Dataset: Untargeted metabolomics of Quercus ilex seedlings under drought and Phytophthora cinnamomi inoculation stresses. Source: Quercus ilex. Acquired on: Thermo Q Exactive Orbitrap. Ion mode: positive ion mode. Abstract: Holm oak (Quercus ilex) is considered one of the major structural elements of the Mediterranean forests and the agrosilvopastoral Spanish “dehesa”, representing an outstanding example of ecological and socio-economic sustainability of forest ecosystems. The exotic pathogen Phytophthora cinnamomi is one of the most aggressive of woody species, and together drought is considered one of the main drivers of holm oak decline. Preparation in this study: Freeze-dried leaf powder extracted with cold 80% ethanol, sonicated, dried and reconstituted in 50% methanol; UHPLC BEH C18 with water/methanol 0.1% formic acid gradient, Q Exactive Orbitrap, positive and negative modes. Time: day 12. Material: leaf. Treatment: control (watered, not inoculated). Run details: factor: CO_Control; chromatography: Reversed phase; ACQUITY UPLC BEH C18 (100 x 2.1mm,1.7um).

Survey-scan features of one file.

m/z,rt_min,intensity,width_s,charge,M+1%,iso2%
173.1533,4.45,2.0e6,2,1,11,-
134.9962,4.46,4.4e6,22,-,-,-
438.1023,4.46,3.0e6,2,1,21,-
499.1778,4.46,1.6e6,2,1,23,-
137.1323,4.46,1.6e6,3,-,-,-
355.1018,4.46,1.6e6,2,1,17,-
408.1282,4.46,5.6e6,2,1,20,-
147.0438,4.46,5.5e6,5,1,11,-
419.1517,4.46,5.1e6,3,1,18,-
339.1070,4.46,2.4e6,3,1,19,-
293.1467,4.46,2.0e6,5,1,13,-
249.1117,4.47,4.0e6,2,-,-,-
129.0543,4.47,3.2e6,5,-,-,-
511.1777,4.47,1.9e6,4,1,26,-
605.2195,4.47,1.4e6,2,1,33,-
374.1804,4.47,1.5e7,3,1,18,2
137.0595,4.47,1.0e7,3,1,8,-
402.2116,4.47,3.8e6,2,1,21,-
425.1411,4.47,3.4e6,3,1,19,-
177.0907,4.47,2.2e6,3,1,13,-
369.1514,4.47,1.8e6,4,1,17,-
371.1669,4.48,9.7e6,5,1,16,-
227.1249,4.48,5.5e6,3,1,9,-
503.2090,4.48,3.2e6,3,1,25,-
169.0492,4.48,2.8e6,3,1,9,-
522.1966,4.48,2.2e6,5,-,-,-
438.1385,4.48,1.6e6,3,1,21,-
515.1864,4.49,4.2e6,3,1,26,6
335.1232,4.49,1.7e6,3,1,16,-
501.1935,4.49,1.4e6,3,1,28,-
467.1517,4.49,1.2e7,3,1,21,4
445.1697,4.49,3.6e6,2,1,22,-
309.0964,4.49,1.6e6,3,-,-,-
432.0918,4.50,2.7e6,2,1,24,-
427.1931,4.50,2.1e6,3,1,20,-
359.1693,4.50,1.9e6,5,1,18,-
374.1597,4.50,2.2e6,3,-,-,-
409.1105,4.50,1.6e6,3,1,22,-
384.1283,4.51,4.9e6,2,1,16,-
373.1828,4.51,3.0e6,4,-,-,-
405.1361,4.51,2.7e6,3,1,19,-
497.1616,4.51,2.0e6,2,1,24,-
325.1389,4.51,2.0e6,3,1,16,-
505.1883,4.51,1.6e6,2,1,19,-
193.0857,4.52,6.0e6,5,1,12,-
375.1257,4.52,1.2e7,3,1,16,3
398.2014,4.52,1.9e6,3,1,21,-
605.2195,4.52,1.9e6,2,1,33,-
249.1118,4.53,8.0e6,3,1,15,-
370.1702,4.53,3.6e6,3,-,-,-
363.1433,4.53,3.4e6,2,1,22,-
565.1883,4.53,3.1e6,2,1,28,-
145.0856,4.53,2.4e6,4,1,8,-
219.1012,4.53,2.0e6,3,1,13,-
349.1488,4.53,2.0e6,3,1,17,-
335.1331,4.54,3.9e6,4,1,16,-
405.1725,4.54,2.3e6,5,1,21,-
391.1381,4.54,2.2e6,3,1,21,-
463.1788,4.54,1.9e6,3,1,18,-
197.1170,4.54,9.0e6,3,1,11,-
189.1271,4.54,2.0e6,3,1,13,-
408.1283,4.55,5.1e6,3,1,13,-
381.1518,4.55,1.7e6,3,1,19,-
255.0803,4.55,1.9e6,3,2,25,-
488.2330,4.55,1.5e6,4,1,21,-
389.1776,4.56,9.1e6,3,1,18,3
521.1832,4.56,3.9e6,3,1,20,-
563.1540,4.56,2.1e6,3,1,35,-
397.1463,4.56,1.5e6,3,1,23,-
173.0285,4.57,5.0e6,126,1,5,-
545.1827,4.57,1.5e6,2,1,22,-
153.1271,4.58,1.4e7,3,1,11,-
211.1301,4.58,1.2e7,2,1,11,-
405.1361,4.58,2.3e6,3,1,18,-
362.2408,4.58,1.8e6,3,1,21,-
229.1795,4.58,7.9e6,2,1,14,-
211.1689,4.58,4.2e6,3,1,15,-
269.1718,4.58,1.5e6,2,1,13,-
411.1618,4.59,2.2e6,3,1,21,-
469.1672,4.59,8.0e6,2,1,20,4
549.1937,4.59,3.2e6,4,1,27,-
427.1566,4.59,2.9e6,2,1,14,-
203.1274,4.59,1.6e6,3,-,-,-
285.1328,4.59,1.5e6,3,1,15,-
187.1325,4.60,5.6e6,3,1,10,-
225.1092,4.60,4.0e6,2,1,10,-
288.2165,4.60,2.8e6,3,1,16,-
171.1013,4.60,2.3e6,3,-,-,-
545.1988,4.60,2.1e6,2,1,31,-
347.1483,4.60,2.0e6,3,1,23,-
260.1852,4.60,1.7e6,3,-,-,-
523.1989,4.61,1.3e7,3,1,21,5
371.1670,4.61,9.2e6,3,1,16,-
501.1934,4.61,5.3e6,3,1,24,-
133.1009,4.61,3.7e6,4,1,11,-
265.1406,4.61,2.7e6,3,1,15,-
469.1314,4.61,1.8e6,3,1,23,-
501.2167,4.61,1.6e6,3,1,25,-
402.1652,4.61,4.1e6,3,-,-,-
496.2380,4.61,1.8e6,3,1,23,-
